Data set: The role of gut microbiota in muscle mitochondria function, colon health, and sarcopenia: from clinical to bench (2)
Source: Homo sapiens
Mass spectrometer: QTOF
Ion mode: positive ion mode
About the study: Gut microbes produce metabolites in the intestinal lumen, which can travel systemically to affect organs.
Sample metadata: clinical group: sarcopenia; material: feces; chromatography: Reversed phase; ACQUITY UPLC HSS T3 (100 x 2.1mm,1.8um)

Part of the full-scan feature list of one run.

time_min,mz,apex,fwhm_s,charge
5.84,247.169,2.9e2,4,-
5.85,300.217,5.5e2,50,-
5.85,400.077,3.9e2,2,-
5.86,591.248,5.2e2,3,-
5.86,213.148,3.2e2,2,-
5.86,295.151,2.8e2,4,-
5.87,353.230,5.3e2,11,-
5.87,205.143,3.8e2,5,-
5.87,311.221,3.6e2,2,-
5.87,225.184,3.5e2,7,-
5.87,293.172,3.2e2,5,-
5.90,338.967,6.8e2,50,-
5.91,835.681,1.1e3,2,1
5.92,187.065,3.8e2,23,-
5.92,262.981,7.5e2,50,-
5.92,262.063,5.7e2,3,-
5.92,261.101,3.1e2,5,-
5.95,259.144,8.6e2,3,-
5.95,213.148,4.3e2,7,-
5.98,453.143,8.6e2,3,-
5.98,130.159,4.8e2,20,-
5.99,358.163,6.0e2,2,-
5.99,325.199,5.9e2,15,-
5.99,207.093,5.6e2,3,-
5.99,321.168,2.9e2,6,-
5.99,80.948,2.8e2,5,-
6.01,214.180,3.9e2,6,-
6.02,318.227,5.7e2,40,-
6.02,547.324,2.8e2,5,-
6.02,229.142,3.9e2,13,-
6.02,225.184,3.9e2,11,-
6.02,251.163,2.6e2,7,-
6.04,397.227,7.8e2,3,-
6.04,293.172,3.6e2,15,-
6.05,297.158,8.2e2,2,-
6.05,379.246,8.1e2,5,-
6.05,240.987,3.3e2,10,-
6.05,195.137,2.9e2,9,-
6.05,421.154,2.8e2,2,-
6.06,275.176,1.1e3,3,-
